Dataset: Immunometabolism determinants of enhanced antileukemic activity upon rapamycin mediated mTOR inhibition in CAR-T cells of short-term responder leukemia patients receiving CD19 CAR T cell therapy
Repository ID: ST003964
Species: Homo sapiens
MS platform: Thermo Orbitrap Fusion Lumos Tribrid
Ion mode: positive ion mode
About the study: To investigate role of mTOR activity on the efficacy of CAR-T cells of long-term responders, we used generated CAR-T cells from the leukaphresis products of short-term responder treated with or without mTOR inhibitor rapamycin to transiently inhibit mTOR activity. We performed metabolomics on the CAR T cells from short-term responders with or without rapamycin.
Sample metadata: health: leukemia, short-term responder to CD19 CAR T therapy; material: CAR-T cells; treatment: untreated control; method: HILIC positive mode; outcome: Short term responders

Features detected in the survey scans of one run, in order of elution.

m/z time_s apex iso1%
758.5692 73 1.4e7 46
752.5585 73 9.6e6 41
746.5688 73 8.6e6 41
718.5748 73 8.1e6 46
768.5531 73 7.9e6 51
724.5276 73 7.7e6 45
720.5899 73 7.3e6 41
750.5428 73 6.3e6 35
774.5998 73 5.3e6 43
744.5535 73 4.5e6 42
184.0734 73 4.1e6 -
776.5587 73 3.4e6 35
778.5739 73 3.3e6 55
702.5428 73 3.1e6 35
720.5529 73 3.1e6 50
772.5839 73 3.0e6 46
748.5277 73 2.7e6 55
792.5528 73 2.6e6 50
766.5375 73 2.4e6 37
794.5676 73 2.2e6 40
780.5894 73 2.0e6 44
84.5092 73 1.8e6 -
690.5432 73 1.7e6 50
706.5381 74 1.1e7 44
692.5588 74 4.4e6 49
718.5378 74 2.5e6 42
332.3312 75 2.2e6 21
384.3836 75 2.4e6 28
74.0964 75 2.4e6 -
75.0440 76 9.6e6 -
114.0913 76 4.6e6 -
813.6839 77 5.3e6 46
815.6977 77 2.8e6 45
124.0869 77 1.8e6 -
705.5884 78 8.6e6 42
202.2165 78 4.8e6 13
130.1590 78 3.7e6 8
256.2999 78 2.0e6 21
139.1229 78 1.6e6 10
136.0617 78 2.4e6 -
103.1310 78 1.6e6 -
703.5746 79 2.8e7 41
701.5593 79 1.6e6 -
114.0913 79 8.3e6 6
125.1073 79 5.3e6 7
186.2217 79 4.7e6 11
74.0964 79 3.8e6 -
102.1277 80 3.3e7 7
181.0261 80 2.3e6 -
122.0964 80 2.0e6 -
122.0964 83 3.2e6 -
136.0618 83 2.8e6 -
121.9661 84 1.9e6 -
122.0964 90 7.4e6 8
121.9662 91 1.9e6 -
83.0603 92 2.2e6 -
124.0869 93 2.9e6 -
79.0212 94 2.3e6 -
74.0964 94 2.2e6 -
144.9822 94 5.9e7 4
121.9662 94 1.9e6 -
103.9554 94 1.7e6 -
122.0965 98 1.6e7 9
288.2535 98 3.5e6 -
166.0975 98 1.6e6 11
114.0913 98 2.1e7 4
103.1310 101 1.6e6 -
83.0604 103 2.1e6 -
103.1310 103 1.8e6 -
121.9662 104 1.6e6 -
124.0869 105 2.3e6 -
79.0212 107 1.1e7 2
124.0869 108 2.3e6 -
130.1590 108 2.0e6 -
195.1227 109 1.7e7 8
217.1047 109 2.8e6 9
226.1803 111 2.3e6 12
244.1908 111 1.6e6 -
151.0965 111 1.1e7 7
173.0785 111 3.3e6 7
168.1230 112 2.7e6 7
125.1072 112 5.8e6 7
123.0553 113 1.6e8 4
124.0585 113 1.1e7 2
229.0038 113 2.0e6 -
252.0197 114 1.1e7 11
210.9931 114 3.7e6 -
103.1310 115 1.9e6 5
124.0587 116 3.4e6 -
124.0869 116 2.3e6 -
83.0604 120 2.1e6 -
122.0964 122 4.7e6 -
125.1073 122 2.8e6 -
144.9822 123 4.6e7 -
146.9803 123 2.1e7 -
102.1278 124 3.0e7 -
74.0966 124 2.6e6 -
124.0869 126 2.1e6 -
125.1073 127 2.9e6 -
130.1590 127 2.1e6 -
83.0603 131 2.0e6 -
700.5717 132 1.9e6 47
83.0603 134 1.9e6 -
125.1073 135 3.1e6 -
130.1590 137 2.2e6 -
83.0603 137 2.1e6 -
102.1278 140 3.2e7 7
121.9661 140 1.6e6 -
130.1590 145 2.4e6 -
124.0869 145 2.4e6 -
83.0603 147 2.0e6 -
192.1594 155 1.8e7 10
125.1073 155 2.9e6 -
103.1310 161 2.4e6 -
170.0812 162 5.0e6 9
83.0604 162 1.8e6 -
136.0618 162 2.0e6 -
83.0603 164 1.8e6 -
124.0869 165 1.8e6 -
121.9661 167 1.6e6 -
103.1310 167 2.9e6 -
144.9822 170 5.3e7 -
146.9803 170 2.4e7 -
124.0869 170 2.2e6 -
125.1073 171 2.8e6 -
102.1277 174 4.1e7 -
83.0603 176 2.0e6 -
338.3418 177 3.9e6 22
124.0869 177 2.3e6 -
136.0617 177 1.9e6 -
125.1073 181 2.9e6 -
103.1310 181 2.8e6 -
124.0869 181 2.1e6 -
577.5189 181 1.8e6 -
125.1073 183 3.0e6 -
125.1073 185 2.8e6 -
124.0869 185 2.2e6 -
144.9822 186 4.6e7 -
83.0603 186 2.0e6 -
130.1590 189 2.4e6 -
125.1073 190 2.8e6 -
103.1310 193 2.9e6 -
136.0617 193 1.7e6 -
121.9661 194 1.6e6 -
125.1073 195 3.0e6 -
124.0869 196 2.2e6 -
125.1073 198 2.9e6 -
122.0964 201 4.6e6 -
103.1310 202 3.0e6 -
83.0603 206 2.0e6 -
102.1278 211 4.2e7 -
144.9822 214 6.0e7 -
146.9803 214 2.8e7 4
121.9661 214 2.0e6 -
103.9553 214 1.8e6 -
125.1073 216 3.0e6 -
102.1278 218 4.2e7 -
760.5845 218 2.4e6 51
125.1073 220 2.7e6 -
124.0869 220 2.2e6 -
102.1278 222 4.4e7 -
125.1073 224 2.8e6 -
74.0965 225 5.7e6 -
83.0603 226 2.0e6 -
125.1073 228 2.9e6 -
102.1277 230 4.2e7 -
74.0964 233 6.5e6 -
605.5504 237 2.3e6 45
103.1312 237 2.7e6 -
124.0869 238 2.2e6 -
121.9661 238 1.9e6 -
74.0964 242 6.2e6 -
102.1278 243 4.2e7 0
125.1073 246 2.8e6 -
122.0964 247 4.4e6 -
125.1073 247 2.9e6 -
83.0603 247 2.2e6 -
74.0964 249 7.3e6 -
102.1278 250 4.4e7 0
83.0603 251 2.1e6 -
103.1310 252 3.1e6 -
122.0964 253 4.0e6 -
102.1277 255 4.4e7 -
74.0964 255 7.3e6 -
130.1590 256 1.9e6 -
125.1073 260 2.9e6 -
130.1590 262 1.7e6 -
74.0964 264 7.6e6 -
124.0869 265 2.2e6 -
74.0964 267 8.3e6 -
103.1312 268 2.7e6 -
83.0603 268 2.1e6 -
74.0964 269 8.4e6 -
103.1310 275 3.2e6 -
83.0603 275 2.1e6 -
130.1590 275 1.7e6 -
125.1073 277 2.9e6 -
74.0964 278 9.4e6 -
102.1278 284 4.8e7 -
125.1073 286 2.8e6 -
130.1590 287 2.0e6 -
74.0964 288 9.9e6 -
83.0603 293 2.1e6 -
102.1277 293 5.0e7 -
124.0869 295 2.2e6 -
102.1278 296 5.0e7 -
834.6000 302 2.1e6 50
796.6209 303 2.2e6 48
124.0869 303 2.1e6 -
836.6148 303 2.0e6 48
794.6053 303 1.6e6 43
74.0964 305 1.1e7 -
102.1278 307 4.9e7 -
86.0600 307 1.7e6 -
810.5999 307 9.8e6 49
808.5847 308 6.9e6 47
102.1278 309 5.0e7 -
776.5584 309 2.1e6 -
124.0869 310 2.1e6 -
122.0964 313 4.6e6 -
103.1310 313 3.8e6 -
125.1073 313 2.8e6 -
806.5692 313 2.0e6 55
86.0600 313 1.6e6 -
768.5900 314 2.7e6 52
124.0869 314 2.1e6 -
130.1590 316 1.8e6 -
74.0964 316 1.1e7 -
114.0662 318 1.3e7 -
778.5734 318 1.6e6 53
102.1277 318 5.8e7 -
122.0964 318 4.6e6 -
752.5583 318 4.5e6 49
125.1073 318 3.0e6 -
744.5902 318 1.6e6 48
74.0964 319 1.3e7 -
782.5692 319 7.2e6 49
812.6143 319 4.0e6 49
86.0600 320 1.8e6 -
814.6305 320 3.1e6 55
83.0603 320 2.2e6 -
102.1278 322 5.1e7 -
750.5426 322 2.8e6 -
748.5274 322 2.1e6 51
130.1590 322 1.8e6 -
774.6369 323 1.6e6 -
102.1277 325 4.8e7 7
114.0662 325 1.5e7 -
74.0964 325 1.3e7 -
124.0869 326 1.9e6 -
122.0964 327 4.4e6 -
103.1310 327 3.2e6 -
786.6000 329 2.0e7 52
788.6147 329 1.6e7 48
124.0869 329 2.0e6 -
130.1590 329 1.9e6 -
125.1073 331 3.0e6 -
124.0869 331 2.0e6 -
86.0600 331 1.9e6 -
784.5841 331 6.1e6 50
724.5275 331 5.5e6 43
718.5744 331 2.6e6 -
122.0964 334 4.6e6 -
83.0603 334 2.1e6 -
124.0869 334 1.8e6 -
125.1073 336 2.8e6 -
86.0600 336 1.9e6 -
122.0964 337 4.3e6 -
130.1590 337 1.9e6 -
121.9661 337 1.6e6 -
746.6057 337 6.9e6 50
774.5997 337 2.5e6 49
124.0869 338 2.0e6 -
86.0600 339 2.1e6 -
137.0458 340 2.4e7 6
125.1073 340 2.7e6 -
748.6179 340 1.6e6 39
760.5846 342 4.0e7 46
122.0964 342 4.5e6 -
759.5724 342 2.9e6 -
83.0603 343 2.3e6 -
74.0964 343 1.4e7 -
130.1590 343 2.0e6 -
762.5949 344 7.1e6 33
758.5689 344 6.0e6 -
122.0964 345 4.7e6 12
125.1073 345 3.1e6 -
792.5529 346 1.8e6 51
122.0964 347 4.5e6 -
86.0600 347 2.3e6 -
122.0964 349 4.3e6 -
124.0869 349 2.2e6 -
145.9855 349 2.0e6 -
121.9661 349 1.7e6 -
74.0964 350 1.4e7 -
732.5536 350 8.1e6 43
720.5898 350 4.3e6 40
130.1590 351 2.0e6 -
768.5529 352 6.6e6 -
769.5563 354 3.1e6 -
74.0964 354 1.5e7 -
125.1073 354 2.9e6 -
124.0869 354 2.1e6 -
734.5689 355 1.8e7 -
122.0964 355 4.4e6 -
736.5756 355 1.9e6 -
735.5724 357 7.6e6 -
122.0964 358 4.2e6 -
86.0600 358 2.6e6 -
702.5429 359 2.3e6 40
74.0964 360 1.5e7 -
83.0603 360 2.2e6 -
122.0964 361 4.4e6 -
720.5533 362 2.3e6 44
692.5587 363 3.1e6 43
124.0869 363 2.0e6 -
102.1278 364 1.8e7 -
125.1073 364 2.9e6 -
86.0600 364 2.8e6 -
124.0869 364 2.0e6 -
74.0964 366 1.5e7 -
83.0603 366 2.1e6 -
770.5663 366 1.9e6 47
707.5413 368 3.9e6 -
130.1590 369 1.9e6 -
102.1277 369 2.2e7 7
74.0965 370 1.5e7 5
706.5378 370 9.9e6 -
83.0603 370 2.0e6 -
83.0604 374 2.0e6 -
83.0603 377 2.1e6 -
74.0964 377 1.6e7 -
746.5687 380 7.7e6 45
744.5535 380 5.1e6 -
125.1073 381 2.9e6 -
745.5569 383 2.4e6 -
124.0869 384 2.1e6 -
74.0964 384 1.7e7 -
83.0603 385 2.0e6 -
125.1073 388 2.8e6 -
124.0869 389 2.0e6 -
86.0600 393 2.0e6 -
102.1277 393 4.2e7 -
160.0604 395 2.7e6 7
103.1310 396 3.1e6 -
86.0600 396 2.1e6 -
124.0869 396 2.1e6 -
74.0964 397 1.7e7 -
718.5379 397 3.7e6 -
102.1277 399 4.6e7 -
83.0603 400 2.1e6 -
719.5413 400 1.7e6 34
74.0964 402 1.8e7 5
122.0964 403 3.8e6 -
125.1073 403 2.8e6 -
120.0807 406 1.7e6 -
102.1277 407 4.7e7 -
74.0964 407 2.0e7 -
125.1073 407 2.8e6 -
103.1310 409 3.1e6 4
103.1310 410 3.0e6 -
74.0964 413 1.9e7 -
130.1590 413 2.1e6 -
122.0964 415 3.6e6 -
125.1073 415 2.8e6 -
124.0869 416 2.3e6 -
120.0807 418 2.8e6 11
74.0964 420 1.6e7 -
122.0964 420 3.1e6 -
158.1539 422 2.2e6 11
87.0553 423 4.2e6 3
105.0658 423 3.8e6 5
83.0603 423 2.1e6 -
130.1590 423 1.8e6 -
88.0505 424 2.3e6 -
74.0964 427 1.1e7 5
703.5744 427 3.5e6 43
103.1310 428 2.2e6 -
136.0950 430 1.8e6 9
83.0603 432 1.8e6 -
83.0603 438 1.9e6 -
103.1310 440 1.7e6 -
118.1226 442 9.9e6 7
200.9966 444 1.8e6 -
199.0012 444 4.6e6 -
83.0604 447 1.8e6 -
186.2217 450 2.4e6 17
181.0286 450 2.1e6 -
140.0019 451 1.8e6 -
233.0545 454 3.2e6 -
130.1590 455 2.0e6 -
83.0603 456 1.7e6 -
146.9804 465 1.9e6 -
74.0964 474 6.4e6 -
74.0964 476 6.4e6 5
83.0603 476 1.8e6 -
813.6837 478 5.9e6 52
705.5898 479 6.5e6 43
703.5745 483 3.9e7 43
83.0603 483 2.0e6 -
